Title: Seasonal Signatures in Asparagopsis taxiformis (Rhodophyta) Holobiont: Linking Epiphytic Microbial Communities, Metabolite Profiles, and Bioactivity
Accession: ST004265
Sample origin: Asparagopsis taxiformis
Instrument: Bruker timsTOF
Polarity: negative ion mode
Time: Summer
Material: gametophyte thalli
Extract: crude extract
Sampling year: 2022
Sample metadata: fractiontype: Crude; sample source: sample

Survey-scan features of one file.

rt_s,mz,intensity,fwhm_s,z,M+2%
650,429.214,2.7e3,11,-,-
650,719.079,2.6e3,11,-,-
650,718.611,2.6e3,26,3,-
650,718.910,2.3e3,11,-,-
650,743.449,2.3e3,9,-,-
650,718.765,2.3e3,9,3,-
650,429.848,2.3e3,7,-,-
650,719.822,2.1e3,13,3,-
650,669.605,2.0e3,42,-,-
650,718.840,1.9e3,11,-,-
650,795.564,1.7e3,20,-,-
650,816.549,1.4e3,13,-,-
650,705.477,1.4e3,13,-,-
650,704.803,1.3e3,9,-,-
652,612.332,3.6e3,52,-,-
652,706.587,3.4e3,48,-,-
652,788.561,3.1e3,34,-,-
652,365.219,3.0e3,54,-,-
652,773.634,2.7e3,44,1,-
652,755.529,2.6e3,55,-,-
652,611.453,2.4e3,17,-,-
652,527.448,2.3e3,62,-,-
652,725.453,2.1e3,68,-,-
652,446.242,2.1e3,43,-,-
652,707.580,2.0e3,54,-,-
652,680.620,1.8e3,29,-,-
652,763.577,1.7e3,65,-,-
652,625.399,1.7e3,53,-,-
652,502.419,1.7e3,59,-,-
652,591.337,1.6e3,58,-,-
652,145.033,1.5e3,20,-,-
652,702.986,1.4e3,13,-,-
652,419.302,1.3e3,35,-,-
654,597.369,4.7e3,55,-,-
654,221.067,4.5e3,62,-,-
654,172.843,4.2e3,67,-,-
654,357.320,3.0e3,55,-,-
654,845.637,2.7e3,47,1,-
654,367.162,2.6e3,79,-,-
654,611.384,2.5e3,68,-,-
654,550.386,2.5e3,88,-,-
654,613.330,2.5e3,57,-,-
654,443.142,2.4e3,69,-,-
654,425.186,2.4e3,52,-,-
654,717.574,2.3e3,56,-,-
654,627.521,2.2e3,43,-,-
654,779.572,2.0e3,64,-,-
654,763.513,1.8e3,31,-,-
654,647.307,1.8e3,31,-,-
654,765.556,1.5e3,25,-,-
654,671.297,1.4e3,22,-,-
656,411.385,3.5e3,9,-,-
656,299.045,3.4e3,86,-,-
656,253.094,3.0e3,63,-,-
656,791.542,2.5e3,30,1,62
656,510.263,2.5e3,121,-,-
656,101.924,2.3e3,43,-,-
656,562.441,2.2e3,52,-,-
656,596.378,2.0e3,65,-,-
656,540.328,1.6e3,57,-,-
656,406.289,1.2e3,14,-,-
658,383.353,3.4e3,23,-,-
658,505.390,2.8e3,8,-,-
658,537.396,2.7e3,79,-,-
658,170.845,2.4e3,51,-,-
658,144.965,2.4e3,237,-,-
658,284.262,2.3e3,33,-,-
658,189.874,2.3e3,50,-,-
658,237.099,2.2e3,110,-,-
658,174.841,2.0e3,66,-,-
658,199.171,1.9e3,105,-,-
658,721.547,1.6e3,45,-,-
658,691.521,1.5e3,23,-,-
658,739.471,1.5e3,42,-,-
658,421.149,1.4e3,20,-,-
660,788.673,3.6e3,71,-,-
660,457.861,3.2e3,14,2,-
660,709.490,2.5e3,41,-,-
660,762.536,2.4e3,18,-,-
660,214.835,2.3e3,35,-,-
660,311.118,2.3e3,109,-,-
660,669.301,2.2e3,27,-,-
660,762.579,2.2e3,86,-,-
660,228.833,1.5e3,19,-,-
660,514.362,1.4e3,38,-,-
660,689.284,1.1e3,13,-,-
661,211.922,1.6e3,35,-,-
661,688.925,1.3e3,15,-,-
661,480.308,1.3e3,29,-,-
663,325.185,1.3e3,12,-,-
663,688.883,1.1e3,10,-,-
665,761.575,3.8e3,37,1,44
665,403.325,3.6e3,89,-,-
665,279.813,2.7e3,53,-,-
665,343.268,2.3e3,106,-,-
665,709.409,2.2e3,6,-,-
665,645.514,1.6e3,43,-,-
665,130.993,1.3e3,12,-,-
666,141.017,3.5e3,28,-,-
666,689.506,3.4e3,7,1,-
666,242.790,3.0e3,6,-,-
666,781.513,2.8e3,8,-,-
666,240.793,2.2e3,6,-,-
666,127.001,2.2e3,60,-,-
666,582.360,1.8e3,86,-,-
666,725.456,1.5e3,28,-,-
668,485.272,3.6e3,68,1,48
668,767.493,2.0e3,8,-,-
668,320.999,1.7e3,8,-,-
668,688.383,1.1e3,11,-,-
669,759.618,3.0e3,75,-,-
669,302.988,1.7e3,7,-,-
669,827.584,1.5e3,30,-,-
669,688.267,1.5e3,18,-,-
670,101.934,3.9e3,68,-,-
670,688.902,1.2e3,12,-,-
672,239.094,1.6e3,28,-,-
673,1031.425,2.3e3,14,-,-
673,221.155,1.2e3,10,-,-
674,481.333,3.2e3,7,-,-
674,217.854,2.8e3,48,-,-
674,583.473,2.2e3,26,-,-
674,913.490,1.3e3,7,-,-
674,142.945,1.2e3,12,-,-
674,688.859,1.2e3,12,-,-
676,760.621,1.8e3,30,-,-
677,185.061,3.1e3,6,-,-
677,405.036,2.6e3,9,-,-
677,131.945,2.2e3,38,-,-
679,476.277,4.0e3,10,-,-
679,496.283,3.0e3,10,-,-
679,391.022,2.6e3,10,-,-
679,556.302,2.1e3,8,-,-
680,495.323,2.7e3,7,-,-
684,1002.531,1.7e3,11,-,-
684,1012.558,1.3e3,8,-,-
685,430.162,3.5e3,7,-,-
685,437.320,3.2e3,7,-,-
688,720.297,2.5e3,9,-,-
688,461.363,1.9e3,5,-,-
689,591.463,3.1e3,20,-,-
689,997.610,2.6e3,7,1,-
689,1026.574,2.0e3,18,-,-
689,271.228,1.1e3,9,-,-
690,199.898,1.9e3,38,-,-
690,695.428,1.7e3,12,-,-
690,197.902,1.6e3,21,-,-
691,770.488,1.1e3,10,-,-
693,605.478,2.0e3,24,-,-
693,239.912,1.4e3,18,-,-
694,234.921,1.9e3,14,-,-
694,376.857,1.6e3,11,-,-
697,378.852,1.7e3,16,-,-
697,237.916,1.6e3,22,-,-
697,380.848,1.5e3,7,-,-
697,411.257,1.4e3,17,-,-
697,156.943,1.3e3,11,-,-
698,240.908,3.2e3,23,-,-
698,298.879,2.7e3,16,-,-
698,176.950,2.6e3,22,-,-
698,691.287,1.7e3,22,-,-
699,284.260,1.5e3,13,-,-
701,436.821,3.4e3,18,-,-
701,154.948,2.3e3,93,-,-
701,420.807,2.0e3,12,-,-
701,300.875,2.0e3,13,-,-
701,358.844,2.0e3,15,-,-
701,384.837,1.9e3,17,-,-
701,123.969,1.6e3,5,-,-
701,322.877,1.3e3,7,-,-
702,511.183,3.7e3,14,1,-
702,360.840,3.7e3,13,-,-
702,174.887,3.2e3,18,-,-
702,420.972,2.6e3,13,-,-
702,280.868,2.6e3,14,-,-
702,202.891,2.2e3,13,-,-
702,438.818,2.2e3,13,-,-
702,174.954,1.9e3,12,-,-
702,316.780,1.5e3,8,-,-
702,160.935,1.5e3,10,-,-
704,180.941,4.3e3,17,-,-
704,100.968,3.6e3,16,-,-
704,279.871,2.6e3,18,-,-
704,382.842,2.0e3,11,-,-
704,199.851,1.8e3,13,-,-
704,500.779,1.8e3,8,-,-
705,180.842,3.0e3,12,-,-
706,178.844,2.5e3,13,-,-
706,138.891,1.3e3,9,-,-
707,137.892,4.0e3,20,-,-
707,356.849,3.1e3,29,-,-
709,354.854,3.7e3,16,-,-
710,100.926,2.0e3,37,-,-
711,274.880,4.0e3,21,-,-
713,196.869,2.8e3,16,-,-
713,180.926,1.8e3,18,-,-
714,116.973,1.7e3,17,-,-
714,342.827,1.5e3,12,-,-
714,302.834,1.4e3,9,-,-
717,286.891,3.8e3,18,-,-
717,429.214,2.3e3,13,-,-
718,246.899,4.0e3,20,-,-
718,118.952,1.9e3,23,-,-
718,408.799,1.4e3,11,-,-
719,248.896,1.3e3,11,-,-
719,339.003,1.3e3,11,-,-
720,238.870,3.0e3,16,-,-
720,392.855,2.5e3,30,-,-
720,458.827,2.1e3,44,-,-
720,239.871,2.0e3,18,-,-
720,188.906,1.7e3,43,-,-
720,300.811,1.5e3,28,-,-
720,288.889,1.3e3,11,-,-
721,234.873,2.5e3,15,-,-
721,340.800,1.5e3,17,-,-
722,240.871,4.4e3,18,-,-
722,237.872,3.2e3,17,-,-
722,192.912,2.8e3,71,-,-
723,242.874,1.8e3,15,-,-
723,160.893,1.7e3,17,-,-
723,236.871,1.6e3,15,-,-
724,162.894,2.8e3,22,-,-
724,498.820,1.1e3,19,-,-
726,159.894,2.1e3,18,-,-
728,156.921,3.5e3,56,-,-
728,428.861,1.5e3,6,-,-
728,668.731,1.4e3,10,-,-
729,367.883,3.4e3,24,-,-
730,416.842,3.4e3,38,-,-
730,403.823,1.7e3,19,-,-
730,156.895,1.5e3,18,-,-
730,184.968,1.3e3,26,-,-
731,141.017,4.7e3,118,-,-
731,390.832,4.6e3,39,-,-
731,540.821,1.8e3,30,-,-
731,220.914,1.6e3,48,-,-
731,132.923,1.6e3,18,-,-
732,546.825,3.8e3,26,-,-
732,204.913,2.3e3,81,-,-
732,395.851,1.7e3,26,-,-
733,347.887,3.8e3,23,-,-
733,456.835,2.9e3,35,-,-
733,718.762,2.3e3,19,-,-
734,375.855,2.6e3,29,-,-
734,428.836,1.6e3,19,-,-
734,417.861,1.6e3,18,-,-
735,140.978,3.7e3,42,-,-
735,496.796,2.7e3,30,-,-
735,376.907,2.6e3,45,-,-
735,824.725,2.2e3,23,-,-
735,310.935,2.2e3,51,-,-
735,368.849,1.9e3,35,-,-
735,166.958,1.6e3,31,-,-
736,434.854,2.3e3,51,-,-
736,562.768,2.0e3,30,-,-
736,401.871,1.9e3,30,-,-
737,562.800,1.8e3,21,-,-
737,522.807,1.8e3,28,-,-
737,580.813,1.4e3,21,-,-
737,602.761,1.3e3,15,-,-
738,350.870,3.1e3,47,-,-
738,310.878,2.3e3,56,-,-
738,408.856,1.5e3,9,-,-
739,162.960,3.7e3,55,-,-
739,328.888,1.1e3,11,-,-
741,246.943,2.0e3,41,-,-
741,482.872,1.5e3,17,-,-
743,270.943,1.9e3,57,-,-
743,204.971,1.9e3,58,-,-
744,416.899,2.1e3,39,-,-
744,368.885,1.2e3,27,-,-
745,476.837,1.3e3,13,-,-
746,244.906,2.0e3,57,-,-
746,474.848,1.2e3,12,-,-
747,273.883,1.5e3,25,-,-
748,370.873,2.4e3,46,-,-
752,436.844,1.8e3,36,-,-
753,264.909,2.1e3,82,-,-
755,118.952,1.4e3,17,-,-
759,134.973,1.3e3,9,-,-
761,224.916,2.0e3,75,-,-
766,273.884,1.1e3,12,-,-
768,330.880,1.3e3,35,-,-
792,255.233,1.6e3,94,-,-
793,204.971,1.2e3,8,-,-
797,201.026,2.0e3,44,-,-
804,217.003,3.4e3,39,-,-
806,156.943,1.5e3,29,-,-
809,328.880,3.3e3,52,-,-
813,394.851,2.9e3,44,-,-
814,222.915,3.6e3,51,-,-
815,434.846,2.2e3,51,-,-
815,288.888,1.7e3,38,-,-
815,166.957,1.6e3,28,-,-
815,500.815,1.5e3,15,-,-
816,440.861,3.4e3,29,-,-
816,310.878,2.5e3,47,-,-
816,204.971,1.7e3,20,-,-
816,246.930,1.6e3,37,-,-
816,310.935,1.5e3,16,-,-
817,456.835,1.4e3,10,-,-
818,416.842,2.3e3,36,-,-
818,376.907,1.6e3,25,-,-
819,270.943,1.9e3,47,-,-
819,246.943,1.2e3,20,-,-
821,144.965,4.4e3,15,-,-
821,204.913,2.8e3,46,-,-
821,506.832,2.0e3,29,-,-
822,341.044,1.8e3,6,-,-
823,301.052,4.2e3,11,-,-
823,299.044,4.0e3,13,-,-
823,339.003,4.0e3,10,-,-
823,407.017,2.4e3,10,-,-
823,321.081,1.7e3,6,-,-
823,512.981,1.6e3,10,-,-
824,244.906,2.1e3,47,-,-
824,343.063,1.8e3,5,-,-
826,315.158,3.6e3,5,-,-
826,393.101,1.9e3,5,-,-
830,284.868,3.2e3,39,-,-
830,390.832,2.4e3,34,-,-
830,220.914,1.5e3,22,-,-
830,261.026,1.5e3,6,-,-
831,161.100,1.6e3,11,-,-
831,237.099,1.6e3,7,-,-
832,350.839,2.7e3,42,-,-
833,352.863,1.9e3,42,-,-
833,456.804,1.7e3,33,-,-
836,292.192,3.9e3,4,-,-
839,156.921,3.9e3,45,-,-
839,291.200,3.2e3,9,-,-
839,286.891,2.0e3,32,-,-
839,300.811,1.4e3,20,-,-
841,311.169,2.2e3,4,-,-
843,305.215,2.1e3,7,-,-
844,246.898,2.4e3,40,-,-
845,325.185,2.1e3,5,-,-
849,339.200,4.5e3,6,-,-
850,274.182,2.1e3,4,-,-
853,216.854,2.9e3,53,-,-
853,473.282,2.8e3,4,-,-
853,256.847,2.0e3,57,-,-
856,443.141,1.7e3,32,-,-
856,469.237,1.3e3,10,-,-
858,199.171,3.6e3,8,-,-
859,339.236,1.1e3,10,-,-
861,419.151,3.1e3,18,-,-
861,534.409,2.8e3,32,-,-
861,566.479,1.1e3,8,-,-
862,467.231,2.6e3,36,-,-
862,421.148,1.7e3,7,-,-
862,240.079,1.5e3,40,-,-
862,383.175,1.5e3,10,-,-
862,327.180,1.3e3,8,-,-
864,468.289,2.5e3,35,-,-
866,100.934,4.3e3,33,-,-
866,284.260,3.7e3,31,-,-
866,343.268,1.6e3,24,-,-
866,587.339,1.5e3,16,-,-
867,687.578,4.0e3,24,1,-
867,642.576,3.1e3,29,1,-
867,429.247,2.4e3,45,-,-
867,680.550,2.1e3,26,-,-
867,299.044,1.2e3,9,-,-
868,519.391,3.5e3,24,1,-
868,312.291,2.2e3,38,-,-
868,453.271,2.2e3,25,-,-
868,213.186,2.0e3,6,-,-
868,449.294,1.8e3,29,-,-
868,221.067,1.6e3,20,-,-
869,474.388,4.4e3,33,1,-
869,375.294,2.9e3,28,-,-
869,703.596,2.1e3,29,-,-
870,718.314,4.5e3,40,1,-
870,533.352,2.6e3,32,1,-
870,617.482,1.8e3,26,-,-
870,115.921,1.5e3,16,-,-
871,511.360,3.2e3,27,1,-
871,172.843,2.1e3,66,-,-
871,446.242,1.9e3,22,-,-
872,174.887,2.3e3,39,-,-
872,676.268,1.7e3,20,-,-
872,391.311,1.1e3,9,-,-
873,172.958,2.8e3,44,-,-
874,510.364,2.7e3,27,-,-
874,686.308,1.6e3,18,-,-
875,130.944,1.9e3,20,-,-
875,198.897,1.8e3,28,-,-
876,135.895,1.8e3,42,-,-
876,465.224,1.6e3,27,-,-
876,465.313,1.6e3,45,-,-
877,239.202,3.9e3,5,-,-
877,236.916,1.5e3,17,-,-
877,299.045,1.3e3,8,-,-
881,221.068,1.5e3,11,-,-
882,700.324,3.3e3,31,1,-
882,443.143,1.1e3,8,-,-
884,276.875,2.3e3,26,-,-
888,158.939,1.3e3,4,-,-
889,196.869,1.7e3,56,-,-
